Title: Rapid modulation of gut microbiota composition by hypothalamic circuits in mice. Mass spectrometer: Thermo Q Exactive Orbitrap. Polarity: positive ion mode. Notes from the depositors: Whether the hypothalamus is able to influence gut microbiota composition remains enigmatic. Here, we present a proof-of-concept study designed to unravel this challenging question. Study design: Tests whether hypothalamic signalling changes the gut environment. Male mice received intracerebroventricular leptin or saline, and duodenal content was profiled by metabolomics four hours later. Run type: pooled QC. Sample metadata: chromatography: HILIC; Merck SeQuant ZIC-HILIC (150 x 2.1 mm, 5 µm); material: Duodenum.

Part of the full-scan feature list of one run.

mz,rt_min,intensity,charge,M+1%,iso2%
94.0621,11.76,3.1e5,-,-,-
217.1046,11.76,1.3e5,-,-,-
243.9415,11.76,9.5e4,-,-,-
87.0441,11.76,6.2e4,-,-,-
64.0223,11.76,5.8e4,-,-,-
192.0745,11.76,5.5e4,-,-,-
230.0957,11.82,9.9e5,1,10,-
252.0776,11.82,6.5e5,-,-,-
171.0764,11.82,2.3e5,-,-,-
347.0247,11.82,2.0e5,-,-,-
179.0485,11.82,1.7e5,-,-,-
160.0757,11.82,1.0e5,-,-,-
178.9927,11.82,9.2e4,-,-,-
175.9543,11.82,8.1e4,-,-,-
106.9505,11.82,7.4e4,-,-,-
92.0368,11.82,6.6e4,-,-,-
132.0608,11.82,5.5e4,-,-,-
117.0659,11.87,6.4e5,-,-,-
79.0431,11.87,6.0e5,-,-,-
83.0582,11.87,4.6e5,-,-,-
169.0583,11.87,4.5e5,-,-,-
325.0430,11.87,1.9e5,-,-,-
435.2714,11.87,1.3e5,-,-,-
148.9934,11.87,7.3e4,-,-,-
77.0913,11.87,6.1e4,-,-,-
124.0869,11.87,4.4e4,-,-,-
173.0784,11.92,1.9e5,-,-,-
236.1491,11.92,1.9e5,-,-,-
140.0682,11.92,1.4e5,-,-,-
77.0364,11.92,6.4e4,-,-,-
130.1227,11.92,6.3e4,-,-,-
209.9459,11.92,5.3e4,-,-,-
191.1026,11.97,9.7e5,-,-,-
166.0533,11.97,7.6e5,-,-,-
374.2032,11.97,5.4e5,-,-,-
348.0701,11.97,5.3e5,1,13,-
360.1873,11.97,2.0e5,-,-,-
175.1075,11.97,1.7e5,-,-,-
204.1343,11.97,1.4e5,-,-,-
396.1852,11.97,1.4e5,-,-,-
217.1546,11.97,9.3e4,-,-,-
172.0670,11.97,8.4e4,-,-,-
333.1766,11.97,7.8e4,-,-,-
132.1424,11.97,4.4e4,-,-,-
110.0570,12.03,1.6e6,-,-,-
79.9898,12.03,1.2e6,-,-,-
177.0247,12.03,1.2e6,-,-,-
150.0138,12.03,1.2e6,-,-,-
170.0924,12.03,5.5e5,-,-,-
88.0393,12.03,4.9e5,-,-,-
87.0553,12.03,3.7e5,-,-,-
116.0342,12.03,3.2e5,-,-,-
134.0578,12.03,1.8e5,-,-,-
74.0236,12.03,8.1e4,-,-,-
479.2977,12.03,7.3e4,-,-,-
276.1190,12.03,6.0e4,-,-,-
96.0574,12.03,5.3e4,-,-,-
105.0737,12.03,4.3e4,-,-,-
143.1179,12.03,4.2e4,-,-,-
203.1026,12.08,1.3e6,-,-,-
367.1433,12.08,4.7e5,1,15,-
173.0210,12.08,4.3e5,-,-,-
219.0975,12.08,2.4e5,-,-,-
467.2976,12.08,2.4e5,-,-,-
341.1817,12.08,1.5e5,-,-,-
216.9848,12.08,1.4e5,-,-,-
347.1924,12.08,1.4e5,-,-,-
277.1028,12.08,1.2e5,-,-,-
150.0762,12.08,1.1e5,-,-,-
190.1186,12.08,1.1e5,-,-,-
190.0475,12.08,9.8e4,-,-,-
598.3190,12.08,8.6e4,-,-,-
246.0792,12.08,8.0e4,-,-,-
289.1504,12.08,6.6e4,-,-,-
345.1753,12.08,6.0e4,-,-,-
461.2352,12.08,6.0e4,-,-,-
140.0107,12.08,5.7e4,-,-,-
119.0821,12.08,5.1e4,-,-,-
229.1545,12.08,5.0e4,-,-,-
98.9842,12.08,4.6e4,-,-,-
112.0757,12.08,4.3e4,-,-,-
121.0689,12.08,3.9e4,-,-,-
99.0553,12.08,3.7e4,-,-,-
139.0553,12.14,4.9e5,-,-,-
178.0087,12.14,3.2e5,-,-,-
248.1239,12.14,1.4e5,-,-,-
266.1596,12.14,1.3e5,-,-,-
327.1660,12.14,1.2e5,-,-,-
141.1135,12.19,1.2e6,-,-,-
244.1291,12.19,7.6e5,-,-,-
568.2911,12.19,4.6e5,1,32,24
88.1121,12.19,2.7e5,-,-,-
512.2579,12.19,1.8e5,2,57,-
507.2410,12.19,1.6e5,-,-,-
120.1019,12.19,1.5e5,-,-,-
284.6488,12.19,1.4e5,-,-,-
148.0427,12.19,1.4e5,-,-,-
306.1293,12.19,1.2e5,-,-,-
272.0892,12.19,1.1e5,-,-,-
369.2130,12.19,9.0e4,-,-,-
434.2244,12.19,8.3e4,-,-,-
439.2663,12.19,6.2e4,-,-,-
245.9961,12.19,4.7e4,-,-,-
139.0866,12.19,4.5e4,-,-,-
742.2968,12.19,4.4e4,-,-,-
75.0571,12.19,3.8e4,-,-,-
123.0553,12.25,9.7e5,-,-,-
221.1132,12.25,7.3e5,-,-,-
244.0944,12.25,4.3e5,-,-,-
61.0399,12.25,3.3e5,-,-,-
130.0976,12.25,3.1e5,-,-,-
349.1716,12.25,1.6e5,-,-,-
527.1584,12.25,1.6e5,-,-,-
329.2182,12.25,1.4e5,-,-,-
132.1072,12.25,1.0e5,-,-,-
132.0968,12.25,1.0e5,-,-,-
179.1035,12.25,8.8e4,-,-,-
326.1344,12.25,7.9e4,-,-,-
126.0219,12.25,7.2e4,-,-,-
504.2814,12.25,6.9e4,-,-,-
405.1976,12.25,5.1e4,-,-,-
144.0808,12.25,4.9e4,-,-,-
143.0815,12.25,4.8e4,-,-,-
172.1332,12.25,4.5e4,-,-,-
132.1092,12.25,4.4e4,-,-,-
266.6653,12.25,4.0e4,-,-,-
218.1135,12.30,6.9e5,-,-,-
240.0954,12.30,3.6e5,-,-,-
420.2086,12.30,1.4e5,-,-,-
485.3585,12.30,1.3e5,-,-,-
284.1255,12.30,1.2e5,-,-,-
243.1828,12.30,1.1e5,-,-,-
173.0921,12.30,7.7e4,-,-,-
387.2962,12.30,6.6e4,-,-,-
381.1437,12.30,5.8e4,-,-,-
390.1976,12.30,5.3e4,-,-,-
106.0685,12.30,3.7e4,-,-,-
204.0979,12.35,4.9e5,-,-,-
341.1429,12.35,2.2e5,-,-,-
249.1080,12.35,1.9e5,-,-,-
226.0797,12.35,1.8e5,-,-,-
124.0393,12.35,3.9e4,-,-,-
319.1609,12.41,4.9e5,-,-,-
437.1336,12.41,2.2e5,-,-,-
349.0541,12.41,9.1e4,-,-,-
532.3248,12.41,5.2e4,-,-,-
205.0819,12.46,3.5e5,-,-,-
83.0644,12.46,1.6e5,-,-,-
107.9668,12.46,1.3e5,-,-,-
360.1874,12.46,1.2e5,-,-,-
425.2505,12.46,1.2e5,-,-,-
132.0655,12.46,1.1e5,-,-,-
229.1183,12.46,1.1e5,-,-,-
410.1643,12.46,4.8e4,-,-,-
145.0971,12.46,4.6e4,-,-,-
247.1650,12.52,3.1e5,1,13,-
230.1133,12.52,2.7e5,-,-,-
276.1578,12.52,2.5e5,-,-,-
430.3020,12.52,1.4e5,-,-,-
407.2650,12.52,1.2e5,-,-,-
435.2712,12.52,1.2e5,-,-,-
382.2444,12.52,1.0e5,-,-,-
536.2782,12.52,6.6e4,-,-,-
324.0451,12.52,6.1e4,-,-,-
100.0393,12.52,5.0e4,-,-,-
388.1825,12.52,4.7e4,-,-,-
81.0489,12.52,4.6e4,-,-,-
475.2508,12.52,4.2e4,-,-,-
187.1078,12.52,3.7e4,-,-,-
141.1134,12.57,1.2e6,-,-,-
640.4389,12.57,9.7e5,1,33,-
122.0844,12.57,6.9e5,-,-,-
522.2030,12.57,4.9e5,-,-,-
90.0913,12.57,4.5e5,-,-,-
113.0709,12.57,3.1e5,-,-,-
204.0866,12.57,2.6e5,-,-,-
333.1400,12.57,2.3e5,-,-,-
527.1580,12.57,1.8e5,-,-,-
177.1007,12.57,1.8e5,-,-,-
594.3242,12.57,1.7e5,-,-,-
246.1445,12.57,1.6e5,-,-,-
569.3262,12.57,1.3e5,2,66,-
306.1292,12.57,1.2e5,-,-,-
302.0633,12.57,9.7e4,-,-,-
111.0553,12.57,8.9e4,-,-,-
499.2663,12.57,8.2e4,-,-,-
429.3066,12.57,6.1e4,-,-,-
786.5997,12.57,6.0e4,-,-,-
146.1175,12.57,5.9e4,-,-,-
109.0716,12.57,4.1e4,-,-,-
121.0835,12.57,4.1e4,-,-,-
86.0712,12.57,3.9e4,-,-,-
569.4013,12.57,3.8e4,-,-,-
154.0862,12.57,3.8e4,-,-,-
88.0757,12.63,7.7e5,-,-,-
401.2868,12.63,5.8e5,1,18,-
67.0418,12.63,5.0e5,-,-,-
83.0578,12.63,4.4e5,-,-,-
124.0587,12.63,7.2e4,-,-,-
141.0659,12.63,6.3e4,-,-,-
554.3292,12.63,5.3e4,-,-,-
204.1230,12.63,4.5e4,-,-,-
571.2832,12.68,1.4e5,-,-,-
305.1451,12.68,9.9e4,-,-,-
469.2226,12.68,6.3e4,-,-,-
504.3178,12.68,4.8e4,-,-,-
455.2402,12.68,4.0e4,-,-,-
256.1752,12.68,4.0e4,-,-,-
198.0526,12.73,1.1e6,-,-,-
498.3397,12.73,6.1e5,1,32,-
83.0629,12.73,5.9e5,-,-,-
122.0812,12.73,5.8e5,-,-,-
248.1239,12.73,5.4e5,-,-,-
129.1022,12.73,3.3e5,-,-,-
146.0924,12.73,3.1e5,-,-,-
472.3116,12.73,2.5e5,-,-,-
173.0210,12.73,2.4e5,-,-,-
260.0268,12.73,2.0e5,-,-,-
264.0970,12.73,1.3e5,-,-,-
140.0107,12.73,1.1e5,-,-,-
129.0658,12.73,1.0e5,-,-,-
98.9842,12.73,8.9e4,-,-,-
90.0580,12.73,8.0e4,-,-,-
510.3039,12.73,7.2e4,-,-,-
387.2359,12.73,6.1e4,-,-,-
301.1503,12.73,5.4e4,-,-,-
453.2818,12.79,1.3e6,1,21,-
268.0942,12.79,3.3e5,-,-,-
363.1869,12.79,3.3e5,-,-,-
249.6733,12.79,2.5e5,2,31,-
610.3556,12.79,2.2e5,-,-,-
227.1444,12.79,1.9e5,-,-,-
489.2303,12.79,1.7e5,-,-,-
470.3335,12.79,1.3e5,-,-,-
461.2350,12.79,1.3e5,-,-,-
354.2130,12.79,8.5e4,-,-,-
782.3779,12.79,6.9e4,-,-,-
235.6703,12.79,4.3e4,-,-,-
123.0553,12.84,9.9e5,-,-,-
314.1230,12.84,7.8e5,-,-,-
234.1083,12.84,7.8e5,-,-,-
276.1187,12.84,6.2e5,-,-,-
134.0447,12.84,5.0e5,-,-,-
148.0968,12.84,3.8e5,-,-,-
66.0340,12.84,2.6e5,-,-,-
360.1413,12.84,2.3e5,-,-,-
113.1073,12.84,2.0e5,-,-,-
164.0918,12.84,1.4e5,-,-,-
280.0696,12.84,1.4e5,-,-,-
132.0978,12.84,1.1e5,-,-,-
382.2445,12.84,1.1e5,-,-,-
458.3335,12.84,8.9e4,-,-,-
451.2659,12.84,8.4e4,-,-,-
191.0662,12.84,7.3e4,-,-,-
444.3177,12.84,7.2e4,-,-,-
212.1492,12.84,6.5e4,-,-,-
97.0397,12.84,6.2e4,-,-,-
469.2400,12.84,5.7e4,-,-,-
102.1278,12.84,5.4e4,-,-,-
156.0768,12.84,4.2e4,-,-,-
496.3391,12.84,4.0e4,-,-,-
294.2271,12.84,3.9e4,-,-,-
144.9822,12.90,1.3e6,-,-,-
522.2028,12.90,8.6e5,1,20,-
372.1873,12.90,1.8e5,-,-,-
415.2913,12.90,1.2e5,-,-,-
315.2023,12.90,1.2e5,-,-,-
758.5688,12.90,9.9e4,-,-,-
386.1852,12.90,9.6e4,-,-,-
420.2084,12.90,8.8e4,-,-,-
555.3856,12.90,7.6e4,-,-,-
278.1964,12.90,7.3e4,-,-,-
169.0608,12.90,7.0e4,-,-,-
262.1031,12.90,6.5e4,-,-,-
89.0703,12.90,6.5e4,-,-,-
177.1023,12.90,6.3e4,-,-,-
133.0737,12.90,5.9e4,-,-,-
95.0635,12.90,5.8e4,-,-,-
124.0757,12.90,5.5e4,-,-,-
96.0573,12.90,5.5e4,-,-,-
114.0704,12.90,5.3e4,-,-,-
139.0503,12.90,5.2e4,-,-,-
98.0601,12.90,5.0e4,-,-,-
223.9882,12.90,4.7e4,-,-,-
199.1805,12.90,4.6e4,-,-,-
118.0906,12.90,4.4e4,-,-,-
402.2129,12.90,4.1e4,-,-,-
228.1956,12.90,3.9e4,-,-,-
177.0869,12.95,1.0e6,-,-,-
335.1558,12.95,5.6e4,-,-,-
180.9897,12.95,5.3e4,-,-,-
358.1716,12.95,5.1e4,-,-,-
362.1666,12.95,4.5e4,-,-,-
465.2810,12.95,4.1e4,-,-,-
121.0841,12.95,3.7e4,-,-,-
207.0975,13.00,1.2e6,1,6,-
266.1595,13.00,9.2e5,1,12,-
350.7334,13.00,8.5e5,2,40,-
358.2080,13.00,5.4e5,-,-,-
700.4599,13.00,4.8e5,-,-,-
240.0953,13.00,3.3e5,-,-,-
142.9481,13.00,2.2e5,-,-,-
252.1439,13.00,1.6e5,-,-,-
243.1183,13.00,1.6e5,-,-,-
145.1336,13.00,9.3e4,-,-,-
292.1136,13.00,6.9e4,-,-,-
659.3871,13.00,5.9e4,-,-,-
172.0715,13.00,5.7e4,-,-,-
234.9564,13.00,5.7e4,-,-,-
183.9746,13.00,5.2e4,-,-,-
531.3121,13.00,3.7e4,-,-,-
133.0607,13.06,1.3e6,-,-,-
169.0971,13.06,9.6e5,1,9,-
517.7747,13.06,2.7e5,-,-,-
439.2660,13.06,2.6e5,1,21,-
343.2084,13.06,2.4e5,-,-,-
152.0706,13.06,1.9e5,-,-,-
278.1343,13.06,1.7e5,-,-,-
457.2764,13.06,1.1e5,-,-,-
198.0890,13.06,1.1e5,-,-,-
421.2555,13.06,9.8e4,-,-,-
655.3686,13.06,8.2e4,2,103,-
414.1979,13.06,6.2e4,-,-,-
136.0968,13.06,5.3e4,-,-,-
86.0236,13.06,4.8e4,-,-,-
158.9219,13.06,4.5e4,-,-,-
235.0923,13.11,1.6e5,-,-,-
415.1927,13.11,9.3e4,-,-,-
319.1242,13.16,9.4e4,-,-,-
81.0649,13.16,4.0e4,-,-,-
248.1239,13.22,8.7e5,-,-,-
204.0979,13.22,4.1e5,1,8,-
430.3021,13.22,1.6e5,-,-,-
469.2769,13.22,1.1e5,-,-,-
368.2289,13.22,1.0e5,-,-,-
387.2710,13.22,9.7e4,-,-,-
419.2417,13.22,7.9e4,-,-,-
226.0797,13.22,6.5e4,-,-,-
373.2805,13.27,4.7e5,-,-,-
190.0822,13.27,3.8e5,-,-,-
401.2867,13.27,2.3e5,-,-,-
107.9668,13.27,8.8e4,-,-,-
138.9953,13.27,5.2e4,-,-,-
346.1717,13.27,3.9e4,-,-,-
601.3339,13.33,1.8e5,-,-,-
375.2233,13.33,1.5e5,-,-,-
484.3238,13.33,1.4e5,-,-,-
110.0712,13.33,9.8e4,-,-,-
308.1448,13.33,7.1e4,-,-,-
138.0580,13.33,5.9e4,-,-,-
167.0128,13.33,5.5e4,-,-,-
141.9582,13.33,5.2e4,-,-,-
242.6653,13.33,5.1e4,-,-,-
401.2338,13.33,4.8e4,-,-,-
170.0576,13.33,4.5e4,-,-,-
190.1437,13.33,3.6e4,-,-,-
79.9897,13.38,1.1e6,-,-,-
540.3136,13.38,2.7e5,-,-,-
83.0801,13.38,2.4e5,-,-,-
83.0562,13.38,1.6e5,-,-,-
97.0634,13.38,4.7e4,-,-,-
67.0418,13.44,7.3e5,1,6,-
258.0837,13.44,6.7e5,-,-,-
276.6606,13.44,1.8e5,-,-,-
110.0201,13.44,1.3e5,-,-,-
140.0106,13.44,1.1e5,-,-,-
83.0713,13.44,6.0e4,-,-,-
95.0240,13.44,5.3e4,-,-,-
104.1070,13.49,1.5e6,1,8,-
794.2970,13.49,9.8e5,-,-,-
98.9832,13.49,7.1e5,-,-,-
553.1683,13.49,6.5e5,-,-,-
166.0262,13.49,4.0e5,-,-,-
166.0618,13.49,2.4e5,-,-,-
221.0181,13.49,2.2e5,-,-,-
64.7772,13.49,2.1e5,-,-,-
542.1724,13.49,2.1e5,-,-,-
128.8014,13.49,1.9e5,-,-,-
358.0345,13.49,1.7e5,-,-,-
443.5881,13.49,1.5e5,-,-,-
285.0683,13.49,1.3e5,-,-,-
665.7460,13.49,1.2e5,-,-,-
432.2795,13.49,1.0e5,-,-,-
71.0705,13.49,7.5e4,-,-,-
71.0240,13.49,5.6e4,-,-,-
308.0903,13.54,1.2e6,-,-,-
382.2260,13.54,6.7e5,-,-,-
266.1595,13.54,6.6e5,-,-,-
387.2962,13.54,3.5e5,-,-,-
83.0810,13.54,2.8e5,-,-,-
591.3495,13.54,2.4e5,-,-,-
533.3248,13.54,1.2e5,-,-,-
83.0551,13.54,8.7e4,-,-,-
455.2605,13.54,7.6e4,-,-,-
759.5713,13.54,6.9e4,-,-,-
476.3059,13.54,5.9e4,-,-,-
138.1025,13.59,6.0e5,-,-,-
515.3548,13.59,4.8e5,-,-,-
224.0116,13.59,1.4e5,-,-,-
187.1442,13.59,9.6e4,-,-,-
